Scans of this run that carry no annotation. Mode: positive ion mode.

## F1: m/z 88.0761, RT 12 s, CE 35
Peak m/z,norm. int.
88.076,1.000
79.722,0.016
70.765,0.017
70.066,0.240
65.125,0.015

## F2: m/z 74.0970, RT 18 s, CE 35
Peak m/z,norm. int.
74.097,1.000
59.883,0.013
56.103,0.013
54.272,0.013

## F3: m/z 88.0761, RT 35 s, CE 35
Peak m/z,norm. int.
88.076,1.000
70.066,0.251

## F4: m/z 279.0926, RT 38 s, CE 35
Peak m/z,norm. int.
279.093,1.000
219.056,0.364
149.023,0.193
84.048,0.045

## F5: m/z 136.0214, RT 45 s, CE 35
Peak m/z,norm. int.
136.022,1.000
88.872,0.034

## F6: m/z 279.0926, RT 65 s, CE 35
Peak m/z,norm. int.
279.093,1.000
219.057,0.281
192.854,0.050
177.121,0.041
149.024,0.196
102.942,0.036
88.102,0.033
81.088,0.037

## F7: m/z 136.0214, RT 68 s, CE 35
Peak m/z,norm. int.
136.021,1.000
67.958,0.031

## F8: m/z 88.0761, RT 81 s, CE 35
Peak m/z,norm. int.
88.076,1.000
71.102,0.015
70.066,0.237

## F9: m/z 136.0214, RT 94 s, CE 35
Peak m/z,norm. int.
136.022,1.000
62.026,0.029

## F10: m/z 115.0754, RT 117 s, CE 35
Peak m/z,norm. int.
91.238,0.842
88.076,0.582
87.876,0.386
79.384,0.408
78.510,0.394
70.640,0.385
70.066,1.000
68.178,0.392
68.120,0.431
62.275,0.359
59.314,0.362

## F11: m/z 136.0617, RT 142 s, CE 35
Peak m/z,norm. int.
136.062,1.000
71.085,0.020

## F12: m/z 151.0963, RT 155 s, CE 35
Peak m/z,norm. int.
130.087,0.302
107.577,0.200
97.334,0.228
89.060,1.000
74.739,0.214
63.401,0.172
56.426,0.215

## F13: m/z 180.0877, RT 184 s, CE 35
Peak m/z,norm. int.
180.088,1.000
152.107,0.104
128.129,0.095
75.944,0.081

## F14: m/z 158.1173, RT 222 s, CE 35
Peak m/z,norm. int.
158.145,0.007
158.118,1.000
158.091,0.006

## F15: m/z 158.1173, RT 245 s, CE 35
Peak m/z,norm. int.
158.145,0.007
158.118,1.000
158.091,0.007

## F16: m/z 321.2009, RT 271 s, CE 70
Peak m/z,norm. int.
144.102,0.021
85.029,1.000
60.082,0.064

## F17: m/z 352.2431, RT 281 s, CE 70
Peak m/z,norm. int.
118.086,1.000
59.074,0.039
58.066,0.069

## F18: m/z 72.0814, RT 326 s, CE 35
Peak m/z,norm. int.
72.081,1.000
57.058,0.248
56.050,0.020

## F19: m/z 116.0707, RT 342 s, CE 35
Peak m/z,norm. int.
116.071,0.300
70.066,1.000

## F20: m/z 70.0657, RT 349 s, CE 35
Peak m/z,norm. int.
70.066,1.000
68.050,0.015

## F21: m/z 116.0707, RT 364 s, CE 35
Peak m/z,norm. int.
116.071,0.277
70.066,1.000

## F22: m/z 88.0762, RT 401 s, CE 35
Peak m/z,norm. int.
72.081,1.000
70.066,0.077
60.874,0.033
58.925,0.027
50.824,0.032

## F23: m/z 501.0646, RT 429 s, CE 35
Peak m/z,norm. int.
251.037,0.032
167.049,0.023
126.022,1.000

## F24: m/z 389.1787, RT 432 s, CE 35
Peak m/z,norm. int.
258.110,0.292
184.073,0.059
125.000,0.044
104.107,1.000
86.097,0.035

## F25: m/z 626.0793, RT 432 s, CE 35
Peak m/z,norm. int.
251.036,0.189
167.048,0.037
126.022,1.000

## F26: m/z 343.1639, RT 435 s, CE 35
Peak m/z,norm. int.
212.095,1.000
132.077,0.366
90.092,0.021
90.055,0.056

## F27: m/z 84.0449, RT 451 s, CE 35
Peak m/z,norm. int.
84.045,1.000
56.050,0.067

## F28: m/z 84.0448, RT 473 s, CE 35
Peak m/z,norm. int.
84.045,1.000
56.050,0.098
53.003,0.005

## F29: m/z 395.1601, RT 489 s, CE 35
Peak m/z,norm. int.
184.073,1.000
125.000,0.027
86.097,0.068

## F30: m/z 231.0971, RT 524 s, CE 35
Peak m/z,norm. int.
231.097,0.042
70.066,1.000

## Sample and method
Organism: Mus musculus
Instrument: Thermo Q Exactive Orbitrap
Study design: Atlas of fetal mouse metabolism during mid-to-late gestation in normal and diabetic (Akita) pregnancy using 13C-glucose infusion. Fetal tissues were harvested at several embryonic days and infusion time points. This dataset covers placenta samples from wild type and Akita dams.
Method: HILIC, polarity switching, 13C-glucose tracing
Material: placenta
Genotype: wild type
Sample: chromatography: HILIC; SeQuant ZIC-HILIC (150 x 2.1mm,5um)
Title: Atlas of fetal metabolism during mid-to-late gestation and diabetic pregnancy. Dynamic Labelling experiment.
